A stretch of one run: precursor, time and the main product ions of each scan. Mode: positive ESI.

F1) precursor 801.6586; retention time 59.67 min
184.0947 (29), 414.2865 (231), 491.2637 (24), 509.3401 (115), 639.7833 (24), 661.6323 (84), 679.5842 (36), 759.6200 (999)

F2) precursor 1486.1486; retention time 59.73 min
389.2810 (147), 390.3138 (145), 392.2425 (415), 393.2333 (243), 640.5859 (127), 704.5352 (164), 705.6582 (229), 780.5980 (554), 781.5717 (999), 782.6130 (666), 955.9282 (94), 956.9146 (91), 1031.9056 (97), 1032.9235 (158)

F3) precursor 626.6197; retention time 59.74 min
184.1625 (64), 262.2216 (85), 280.3020 (94), 314.2396 (82), 339.2535 (152), 340.2821 (429), 341.2190 (57), 342.3977 (170), 537.5313 (59), 563.5978 (360), 580.8023 (103), 581.5961 (215), 608.6436 (999), 609.7784 (78)

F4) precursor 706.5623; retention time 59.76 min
95.0857 (27), 184.0729 (217), 258.2508 (21), 294.3146 (31), 295.3188 (29), 313.2729 (643), 314.2764 (999), 315.2791 (564), 342.3072 (25), 392.2918 (79), 393.2948 (152), 394.2976 (115)

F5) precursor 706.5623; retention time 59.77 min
313.2773 (120), 314.2688 (175), 315.2808 (100), 365.3981 (21), 392.3155 (567), 393.3069 (999), 394.2738 (637), 687.7551 (22), 688.6123 (249)

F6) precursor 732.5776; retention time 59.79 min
184.0729 (999), 185.0773 (26), 267.2878 (20), 339.2882 (24), 340.2924 (43), 364.2604 (46), 365.2640 (71), 366.2670 (26), 367.3200 (214), 368.3232 (395), 369.3264 (277)

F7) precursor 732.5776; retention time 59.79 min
184.1351 (999), 292.3394 (230), 340.3283 (85), 365.3401 (297), 366.3365 (358), 369.7919 (196), 392.3376 (97), 465.2624 (88), 520.5939 (115), 676.2831 (189), 696.6827 (137), 714.0685 (270), 714.7617 (205), 717.5325 (118)

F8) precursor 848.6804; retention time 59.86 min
124.9370 (31), 124.9995 (48), 167.9794 (163), 184.0729 (999), 185.9898 (42), 196.9520 (22), 390.9043 (23), 392.2787 (26), 430.2499 (23), 557.2581 (23), 641.8373 (23), 650.3662 (25), 805.5105 (55), 807.4565 (24)

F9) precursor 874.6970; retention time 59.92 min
635.7162 (140), 689.5942 (768), 733.5731 (249), 734.6332 (228), 785.7413 (179), 787.6245 (380), 788.8024 (147), 810.8141 (245), 814.5948 (999), 815.8105 (305), 829.8271 (148), 855.8296 (202), 856.6937 (568), 857.5989 (154)

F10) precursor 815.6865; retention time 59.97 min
184.0420 (999), 184.9880 (163), 185.9348 (60), 444.2838 (25), 503.4618 (39), 578.6507 (25), 674.7421 (39), 717.6615 (96), 755.4620 (28), 756.5778 (133), 797.7219 (211)

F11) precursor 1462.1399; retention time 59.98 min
339.2407 (85), 364.2412 (156), 368.3318 (89), 392.2907 (342), 393.3635 (215), 590.6169 (171), 591.6890 (113), 730.5994 (630), 731.6267 (999), 732.6299 (604), 953.9277 (120), 954.8572 (125), 981.9319 (185), 982.9061 (156)

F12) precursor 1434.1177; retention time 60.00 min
339.2593 (103), 364.2222 (106), 367.2991 (74), 392.3054 (498), 563.5195 (94), 589.5999 (219), 704.6129 (711), 730.5717 (999), 926.9886 (87), 952.7971 (43), 954.8582 (93), 980.8232 (195), 1293.2129 (50), 1374.8667 (55)

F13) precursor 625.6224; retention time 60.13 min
203.1958 (92), 265.2200 (72), 266.2628 (75), 309.3170 (104), 339.3855 (774), 343.3814 (97), 369.3920 (108), 491.7143 (94), 531.4346 (155), 567.0522 (177), 567.6926 (85), 596.5002 (105), 600.7807 (122), 625.6249 (999)

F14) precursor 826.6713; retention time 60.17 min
95.0855 (40), 105.0702 (31), 109.1013 (36), 120.9658 (84), 121.1014 (27), 164.0083 (84), 184.0730 (999), 185.0771 (67), 487.2226 (46), 683.5938 (26), 684.6014 (34), 685.5063 (53), 685.6110 (361), 783.5302 (121)

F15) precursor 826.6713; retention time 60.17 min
184.0649 (35), 683.6560 (52), 684.5990 (137), 685.6107 (999), 686.5862 (21), 703.5366 (37), 783.6033 (246), 784.4993 (23), 808.7233 (121)

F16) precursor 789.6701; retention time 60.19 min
165.9997 (21), 184.0554 (999), 185.0114 (265), 186.0728 (39), 757.2118 (27), 771.3711 (42), 772.6018 (59)

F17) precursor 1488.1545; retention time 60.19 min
390.2484 (613), 392.3348 (396), 393.3770 (211), 590.5964 (260), 617.6600 (143), 730.6473 (459), 731.6567 (834), 732.5887 (350), 756.6373 (714), 757.7274 (999), 758.6642 (691), 979.9839 (311), 980.9178 (228), 1008.9050 (337)

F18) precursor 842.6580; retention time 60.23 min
184.0348 (999), 522.4160 (41), 550.4590 (30), 658.6223 (24), 659.7096 (49), 783.8334 (99), 824.4774 (30)

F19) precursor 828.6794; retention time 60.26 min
183.9686 (145), 648.7505 (40), 665.6638 (27), 666.7604 (33), 685.7437 (126), 686.7850 (78), 687.7179 (371), 705.6370 (37), 769.6320 (117), 785.6644 (438), 786.7355 (43), 798.9286 (30), 810.6952 (999), 811.5017 (55)

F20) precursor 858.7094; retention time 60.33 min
120.9645 (55), 180.0404 (49), 207.9980 (167), 252.2673 (156), 264.2680 (999), 282.2793 (72), 302.2058 (51), 386.2158 (51), 428.6509 (51), 451.3522 (55), 457.3669 (50), 590.5812 (103), 602.5846 (328), 620.5944 (160)

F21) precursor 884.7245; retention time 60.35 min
98.9488 (36), 126.9847 (39), 132.1383 (44), 242.1251 (37), 252.2682 (161), 264.2681 (999), 282.2782 (102), 415.4032 (50), 616.6011 (88), 628.6047 (353), 630.6204 (58), 646.6088 (64), 675.3902 (40), 686.9393 (37)

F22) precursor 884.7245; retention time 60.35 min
628.7269 (27), 646.7083 (159), 664.6780 (52), 808.6552 (999), 826.7228 (110), 849.8691 (34)

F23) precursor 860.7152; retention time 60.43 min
521.2442 (32), 604.5176 (32), 621.3423 (51), 622.5849 (142), 640.6007 (40), 675.6616 (90), 773.4375 (68), 782.6945 (51), 783.9320 (161), 784.7196 (999), 798.6487 (35), 801.7443 (41), 802.7888 (181), 842.7430 (53)

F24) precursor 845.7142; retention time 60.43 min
124.9996 (32), 184.0730 (999), 185.0767 (296), 186.0774 (208)

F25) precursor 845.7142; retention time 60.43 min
184.0915 (999), 185.1042 (175), 264.2465 (143), 466.3359 (182), 467.4314 (455), 506.4719 (317), 640.4918 (130), 716.6465 (229), 725.6415 (220), 767.5260 (201), 815.9451 (122), 826.6591 (143), 827.7983 (183), 842.2877 (173)

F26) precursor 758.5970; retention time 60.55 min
162.8614 (59), 184.0212 (225), 294.3406 (227), 296.1869 (99), 368.2285 (114), 390.3571 (318), 391.4489 (406), 392.3637 (276), 394.3202 (130), 617.6819 (999), 661.7676 (114), 699.6145 (242), 713.6477 (145), 717.0795 (60)

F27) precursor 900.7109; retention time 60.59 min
387.3743 (216), 389.3866 (341), 512.5114 (293), 514.4941 (306), 715.6434 (193), 759.4583 (727), 829.9639 (165), 839.9277 (216), 840.6431 (924), 841.8420 (162), 864.7061 (200), 868.6357 (158), 882.1962 (393), 882.8431 (999)

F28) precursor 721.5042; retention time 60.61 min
184.0697 (999), 209.1673 (287), 313.1789 (341), 391.2739 (300), 393.2403 (325), 411.6546 (298), 413.1735 (344), 533.4332 (499), 537.7206 (597), 577.5159 (290), 593.3773 (279), 623.5875 (843), 674.6412 (459), 678.5496 (305)

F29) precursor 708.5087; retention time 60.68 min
278.1520 (28), 311.3811 (29), 367.3530 (28), 451.4492 (32), 523.8325 (49), 545.5384 (34), 567.7296 (28), 579.5498 (35), 611.6705 (28), 652.7020 (82), 663.4014 (999), 667.3707 (28), 689.8438 (115), 691.7269 (59)

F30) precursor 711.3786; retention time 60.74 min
319.2927 (179), 337.3065 (999), 339.9612 (225), 591.5343 (37), 613.6600 (23), 664.5452 (38), 665.4530 (261), 666.5500 (170), 692.5581 (39), 694.2159 (639)

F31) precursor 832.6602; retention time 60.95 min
184.0733 (13), 832.6641 (999)

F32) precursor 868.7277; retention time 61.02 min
184.0420 (217), 630.6849 (154), 648.6318 (110), 792.7373 (999), 793.6453 (70), 808.8917 (35), 809.7770 (45), 810.7209 (678), 832.7605 (222), 833.7322 (66), 834.7063 (87), 835.7625 (31), 851.0145 (32), 868.7369 (136)

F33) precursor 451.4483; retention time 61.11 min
171.1964 (30), 219.2268 (33), 257.2350 (48), 279.2787 (29), 293.3129 (60), 361.4376 (29), 377.3286 (120), 397.4448 (999), 398.3737 (63)

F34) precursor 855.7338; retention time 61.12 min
208.0501 (429), 289.2604 (661), 467.4150 (999), 488.4537 (819), 489.4317 (370), 507.5119 (406), 549.6752 (533), 636.9315 (537), 693.6179 (656), 694.6042 (701), 731.6183 (619), 757.7975 (433), 807.6154 (396), 838.6691 (434)

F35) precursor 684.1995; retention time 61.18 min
149.0446 (611), 167.0551 (160), 221.0839 (459), 225.0425 (498), 239.0945 (221), 281.0506 (176), 285.0091 (488), 299.0611 (241), 324.9861 (119), 341.0171 (618), 355.0694 (247), 359.0278 (999), 400.9840 (153), 418.9946 (97)

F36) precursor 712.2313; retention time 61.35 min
294.3593 (999), 423.3521 (283), 429.2530 (203), 430.1715 (176), 439.3434 (134), 453.7159 (180), 507.7043 (135), 615.6503 (296), 625.6681 (149), 631.5787 (142), 667.7085 (228), 690.4497 (156), 694.6368 (148), 695.7075 (545)

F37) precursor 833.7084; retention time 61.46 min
183.9594 (124), 184.9807 (24), 207.9532 (6), 649.5359 (20), 747.6288 (72), 816.8275 (15), 833.7026 (999)

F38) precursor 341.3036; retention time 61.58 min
81.0670 (111), 95.0791 (146), 97.0998 (163), 109.1407 (132), 111.0997 (103), 123.0647 (132), 125.0655 (41), 137.0503 (92), 151.1489 (52), 165.1729 (41), 249.2547 (91), 267.2448 (405), 285.2440 (800), 341.3073 (999)

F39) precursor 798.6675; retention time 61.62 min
264.2277 (22), 606.6772 (45), 616.6639 (131), 617.6667 (301), 618.6572 (999), 619.7968 (38), 620.6729 (87), 634.6550 (55), 635.6684 (137), 636.6471 (446), 780.7247 (31)

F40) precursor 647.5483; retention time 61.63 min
176.0145 (82), 260.2907 (80), 270.1988 (111), 280.3236 (84), 287.2042 (310), 288.2920 (482), 289.2893 (403), 341.3798 (457), 342.3537 (752), 343.3569 (346), 362.3200 (196), 385.4529 (112), 591.3810 (152), 629.6369 (999)

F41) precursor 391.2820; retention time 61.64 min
109.1396 (99), 125.0660 (82), 159.1542 (101), 173.0620 (251), 293.3440 (999), 317.8502 (342), 349.2233 (221), 373.3118 (304)

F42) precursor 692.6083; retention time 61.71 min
339.3268 (22), 341.4072 (23), 348.2829 (35), 353.1808 (36), 383.2339 (27), 614.5143 (21), 617.9998 (27), 629.6280 (22), 636.5222 (28), 647.6511 (83), 656.6820 (21), 674.6219 (999), 675.4147 (49)

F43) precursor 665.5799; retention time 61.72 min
288.0948 (65), 341.3549 (101), 342.3847 (246), 343.3048 (323), 344.2237 (118), 363.3608 (58), 493.4300 (29), 553.1851 (94), 564.9490 (34), 608.3298 (247), 609.5246 (771), 630.6441 (233), 647.6646 (196), 648.6315 (999)

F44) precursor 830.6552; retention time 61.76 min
184.0301 (51), 414.4005 (180), 519.3218 (56), 520.0540 (51), 555.6740 (22), 566.5185 (21), 689.8512 (146), 771.6281 (42), 784.9545 (70), 787.7136 (999), 788.5146 (68), 813.2867 (143)

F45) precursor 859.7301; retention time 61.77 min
104.9928 (37), 110.0209 (55), 120.9658 (177), 135.0031 (39), 165.0121 (29), 184.0729 (999), 185.0769 (234), 186.0777 (181), 207.9974 (959), 209.0010 (59), 225.0368 (31), 652.5371 (131), 673.5165 (32), 674.5179 (292)

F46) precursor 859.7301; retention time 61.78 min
415.4523 (273), 416.2167 (258), 466.5663 (490), 467.3417 (256), 506.4048 (448), 507.4468 (493), 652.5962 (270), 674.5255 (999), 675.5206 (293), 761.5203 (161), 772.4954 (242), 816.6478 (233), 840.8872 (343), 841.7544 (460)

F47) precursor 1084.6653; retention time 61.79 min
446.2419 (58), 458.2238 (83), 475.9536 (23), 496.2296 (23), 731.7141 (26), 995.8374 (21), 1006.7903 (24), 1011.5529 (218), 1023.0187 (25), 1024.8804 (21), 1039.9912 (24), 1067.6344 (999), 1068.8235 (31)

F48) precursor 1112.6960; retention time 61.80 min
675.2029 (53), 731.2669 (204), 787.3296 (555), 843.3911 (999), 899.4534 (591), 955.5168 (213), 1011.5829 (31)

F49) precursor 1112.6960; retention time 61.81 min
899.5240 (73), 955.5657 (406), 1011.6185 (999), 1012.3732 (38), 1067.6279 (763), 1068.4117 (33)

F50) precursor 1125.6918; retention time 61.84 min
475.5334 (39), 491.5026 (32), 509.3205 (51), 651.4325 (26), 843.4280 (33), 899.4281 (300), 955.4237 (926), 984.7725 (48), 1011.6206 (999), 1012.7106 (41), 1064.1882 (23), 1067.6318 (275), 1080.0021 (23), 1108.0074 (128)

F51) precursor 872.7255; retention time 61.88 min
124.9978 (26), 164.0077 (34), 184.0729 (999), 185.0760 (51), 186.0780 (31), 207.9964 (45), 264.2680 (170), 425.2253 (33), 509.2375 (30), 616.5865 (27), 634.6317 (42), 650.2847 (27), 687.6260 (33), 731.5998 (68)

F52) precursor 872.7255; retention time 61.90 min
506.4254 (183), 510.5451 (166), 534.4030 (318), 710.5647 (271), 716.6359 (172), 731.5748 (496), 749.6896 (692), 785.7498 (385), 829.5817 (712), 836.8175 (999), 837.7616 (280), 838.8145 (344), 853.9413 (347), 854.9542 (603)

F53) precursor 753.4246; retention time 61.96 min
361.2516 (108), 364.2790 (160), 365.3359 (69), 389.3383 (46), 392.2159 (418), 393.3132 (135), 414.3031 (96), 628.6283 (59), 655.6044 (103), 694.6263 (319), 709.5297 (999), 710.5254 (376), 734.5414 (194), 735.6274 (200)

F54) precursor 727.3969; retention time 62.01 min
237.1189 (38), 334.3660 (76), 340.0745 (113), 341.0798 (85), 342.0703 (179), 351.3105 (923), 352.3333 (388), 353.3970 (487), 708.7804 (48), 710.2675 (999)

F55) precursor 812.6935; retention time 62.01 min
113.1137 (37), 120.9658 (123), 154.1939 (36), 184.0730 (554), 185.0753 (70), 207.9975 (999), 284.2914 (59), 403.9994 (37), 605.5526 (148), 627.5280 (59), 632.6322 (297), 702.4151 (38), 724.1141 (35), 725.3752 (52)

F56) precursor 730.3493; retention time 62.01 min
95.0856 (43), 97.1010 (28), 109.1013 (35), 121.1012 (30), 135.1168 (46), 149.1331 (20), 184.0727 (60), 265.2517 (36), 294.3138 (62), 339.2888 (999), 364.2598 (39), 367.3199 (192), 392.2918 (156), 730.3500 (222)

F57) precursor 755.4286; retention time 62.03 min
392.3825 (168), 393.3294 (76), 573.5973 (109), 575.7291 (97), 614.6394 (254), 657.6893 (107), 695.5656 (219), 696.4943 (208), 697.5774 (999), 711.7671 (105), 712.6437 (140), 736.6373 (87), 737.6542 (275), 738.5892 (143)

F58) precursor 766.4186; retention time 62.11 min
97.1012 (42), 120.9658 (56), 146.9816 (56), 164.0079 (91), 184.0728 (332), 185.0763 (60), 252.2676 (112), 264.2679 (999), 282.2784 (81), 327.1764 (57), 339.2892 (98), 588.5999 (39), 625.5129 (188), 668.4727 (356)

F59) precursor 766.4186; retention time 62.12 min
184.0974 (60), 482.3320 (64), 539.5114 (69), 586.6733 (292), 619.7039 (515), 620.5880 (272), 625.8896 (67), 638.6270 (141), 641.5648 (243), 642.6466 (90), 666.1102 (95), 668.7157 (999), 716.0601 (67), 730.6193 (87)

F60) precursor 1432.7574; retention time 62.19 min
683.5739 (353), 781.5981 (322), 782.7329 (228), 822.6149 (281), 854.5392 (211), 1048.7859 (300), 1291.1586 (194), 1373.2051 (232), 1374.2279 (365), 1388.7925 (195), 1390.1836 (190), 1414.3398 (695), 1415.1273 (999), 1415.9838 (261)

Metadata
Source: Mus musculus
MS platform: LTQ Orbitrap Velos
Study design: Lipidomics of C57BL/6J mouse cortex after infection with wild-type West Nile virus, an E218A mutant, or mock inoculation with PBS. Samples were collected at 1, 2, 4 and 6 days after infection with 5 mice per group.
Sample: method: LC-MS/MS lipidomics, positive mode, C18 150 mm; material: brain cortex; strain: C57BL/6J; extract: MPLEx chloroform/methanol, lipid phase; treatment: West Nile virus E218A mutant; time: 4 days
Project: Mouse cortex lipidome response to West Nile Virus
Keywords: omics, lipidomics, WNV
